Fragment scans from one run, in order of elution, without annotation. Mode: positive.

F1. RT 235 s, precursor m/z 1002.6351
390.230;1%
392.245;1%
489.306;2%
572.349;1%
590.355;2%
592.366;1%
671.413;1%
687.417;1%
689.430;1%
760.467;2%
761.464;1%
1000.491;1%
1000.614;1%
1002.636;100%

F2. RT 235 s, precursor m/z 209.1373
83.011;7%
95.012;6%
110.005;11%
111.013;60%
111.049;8%
123.051;7%
124.022;31%
137.035;6%
139.049;100%
151.052;9%
153.067;35%
166.078;7%
197.056;7%
209.138;21%

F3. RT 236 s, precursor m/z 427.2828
80.984;23%
86.048;100%
95.998;21%
110.017;19%
116.030;17%
120.041;17%
156.068;27%
195.060;58%
200.041;24%
228.073;14%
402.192;18%
424.166;18%
425.170;21%
425.203;28%

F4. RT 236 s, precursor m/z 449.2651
80.984;12%
137.022;9%
146.021;10%
160.041;8%
162.057;8%
163.006;8%
165.106;10%
190.057;10%
195.060;20%
221.102;16%
446.204;10%
447.154;12%
447.197;14%
449.266;100%

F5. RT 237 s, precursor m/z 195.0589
83.011;6%
108.997;3%
110.028;20%
123.002;12%
138.029;100%
139.032;6%
195.059;29%

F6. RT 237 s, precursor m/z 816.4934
86.048;13%
136.038;100%
185.099;10%
235.084;11%
245.163;10%
338.194;51%
339.197;11%
348.178;13%
473.271;33%
501.267;98%
502.270;27%
572.307;95%
573.311;30%
685.395;16%

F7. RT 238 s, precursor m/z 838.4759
86.048;1%
136.038;2%
338.192;1%
501.268;2%
502.270;1%
572.307;1%
612.305;2%
679.381;1%
725.389;10%
726.393;4%
727.393;1%
835.406;1%
836.424;1%
838.476;100%

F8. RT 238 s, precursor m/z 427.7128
86.048;94%
195.059;23%
348.162;76%
348.665;39%
370.675;16%
371.167;81%
371.669;52%
380.174;16%
411.177;15%
425.168;16%
425.204;19%
426.146;17%
426.190;27%
427.712;100%

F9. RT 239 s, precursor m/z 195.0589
83.011;5%
110.028;22%
123.002;12%
138.029;100%
139.032;6%
195.059;31%

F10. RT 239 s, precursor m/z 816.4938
86.048;13%
136.038;100%
185.098;9%
235.084;10%
245.164;13%
338.194;47%
348.178;10%
473.271;28%
474.274;9%
501.267;82%
502.270;24%
572.308;73%
573.311;23%
685.396;13%

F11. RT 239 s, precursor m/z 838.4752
183.120;1%
229.132;1%
612.298;1%
679.382;1%
725.390;10%
726.391;5%
835.370;2%
835.418;2%
835.527;2%
836.316;1%
836.379;2%
836.423;2%
836.472;2%
838.476;100%

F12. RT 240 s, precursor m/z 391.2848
80.984;9%
95.999;100%
109.058;13%
127.071;11%
135.078;15%
137.023;10%
151.039;9%
170.122;13%
195.059;14%
389.122;14%
389.171;14%
389.234;9%
389.314;13%
391.286;60%

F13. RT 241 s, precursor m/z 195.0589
83.011;5%
110.028;22%
123.002;12%
138.029;100%
139.031;6%
195.059;29%

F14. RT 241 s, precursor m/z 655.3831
70.013;19%
86.048;5%
183.119;63%
184.122;8%
211.117;29%
228.146;78%
229.147;11%
281.130;100%
282.133;20%
400.211;5%
428.210;28%
429.213;8%
525.267;7%
652.366;5%

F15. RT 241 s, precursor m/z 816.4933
86.048;16%
136.038;100%
185.098;10%
235.083;11%
245.164;13%
338.193;51%
348.180;11%
473.269;35%
474.273;12%
501.267;95%
502.269;26%
572.307;79%
573.309;25%
685.396;13%

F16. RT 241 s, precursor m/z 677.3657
86.048;2%
120.040;2%
195.061;2%
207.087;3%
211.119;2%
494.267;12%
495.277;4%
674.245;2%
674.282;2%
674.347;2%
674.377;2%
675.320;3%
675.408;2%
677.365;100%

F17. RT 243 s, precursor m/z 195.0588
83.011;6%
110.028;22%
123.003;12%
138.029;100%
139.031;6%
195.059;31%

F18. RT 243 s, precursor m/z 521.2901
86.048;6%
179.087;4%
180.071;4%
195.058;7%
207.085;8%
295.109;35%
296.112;5%
338.188;3%
362.192;6%
408.202;94%
409.206;17%
519.212;4%
519.314;3%
521.290;100%

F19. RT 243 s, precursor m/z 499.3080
72.029;13%
86.048;100%
120.040;18%
142.122;18%
152.072;14%
156.068;32%
157.099;30%
180.070;13%
185.096;11%
195.059;32%
245.163;43%
255.112;36%
496.215;11%
497.230;20%

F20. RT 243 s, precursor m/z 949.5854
263.155;5%
320.145;4%
338.193;4%
437.269;4%
520.308;3%
521.293;8%
522.298;3%
619.382;3%
630.424;8%
631.426;3%
636.364;4%
708.433;4%
947.578;4%
949.587;100%

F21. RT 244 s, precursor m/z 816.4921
86.048;23%
136.038;97%
137.043;16%
185.100;20%
245.163;20%
338.195;53%
339.196;15%
348.181;15%
473.272;36%
501.266;100%
502.271;34%
572.307;100%
573.310;39%
685.389;15%

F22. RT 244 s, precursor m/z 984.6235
152.072;2%
211.116;2%
390.226;4%
489.305;6%
570.331;4%
572.345;9%
573.347;5%
671.416;5%
742.454;4%
981.467;2%
981.514;3%
982.450;2%
982.535;3%
984.623;100%

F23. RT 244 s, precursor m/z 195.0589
83.011;6%
110.028;21%
123.002;11%
138.029;100%
139.032;6%
195.059;30%

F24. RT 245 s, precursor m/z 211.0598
68.992;6%
123.014;8%
124.023;17%
139.050;42%
139.085;5%
167.027;10%
168.036;9%
169.044;100%
170.046;13%
185.042;5%
193.047;61%
194.048;14%
209.138;16%
211.060;71%

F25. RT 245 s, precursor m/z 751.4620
86.049;7%
195.059;5%
211.118;6%
217.106;5%
229.131;20%
245.107;5%
282.161;5%
338.151;6%
354.226;6%
638.376;15%
748.472;17%
749.395;10%
749.475;6%
751.461;100%

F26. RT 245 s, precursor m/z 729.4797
86.047;39%
120.040;21%
201.096;23%
214.119;39%
229.132;26%
272.139;30%
297.164;96%
315.174;83%
327.216;27%
328.212;22%
396.238;77%
414.253;85%
485.290;100%
727.392;44%

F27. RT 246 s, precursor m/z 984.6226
211.119;4%
267.187;3%
390.226;6%
393.242;5%
437.267;4%
489.303;7%
572.343;12%
573.348;5%
669.397;3%
671.415;8%
742.452;7%
982.492;4%
982.552;3%
984.625;100%

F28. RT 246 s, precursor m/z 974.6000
225.096;1%
338.195;1%
437.267;1%
438.270;1%
521.308;1%
539.321;1%
620.380;1%
709.435;2%
861.514;2%
862.513;1%
971.493;1%
971.556;1%
972.558;2%
974.599;100%

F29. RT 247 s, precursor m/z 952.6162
225.098;8%
338.193;16%
406.261;7%
437.267;14%
519.350;12%
520.309;14%
538.320;8%
619.382;17%
620.387;7%
630.422;8%
632.440;6%
708.432;15%
949.586;100%
950.589;60%

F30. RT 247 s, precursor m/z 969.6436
338.193;49%
437.268;50%
520.307;62%
521.314;16%
538.322;39%
619.381;83%
620.384;27%
637.393;41%
708.431;100%
709.428;32%
821.523;27%
825.552;21%
967.486;19%
969.632;27%

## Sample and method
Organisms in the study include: Paenibacillus peoriae KCTC 3763, Pseudomonas fluorescens
Mass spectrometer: impact HD
Study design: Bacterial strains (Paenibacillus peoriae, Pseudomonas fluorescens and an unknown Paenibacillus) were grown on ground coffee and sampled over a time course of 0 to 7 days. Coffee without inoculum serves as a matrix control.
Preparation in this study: Extraction with 50% methanol-water; UPLC with Kinetex 1.7 um C18 column (50x2.1 mm); Bruker Maxis Impact Q-TOF, ESI positive mode, MS/MS.
Time: day 4
Extract: 50% methanol in water
Material: ground coffee culture extract
Data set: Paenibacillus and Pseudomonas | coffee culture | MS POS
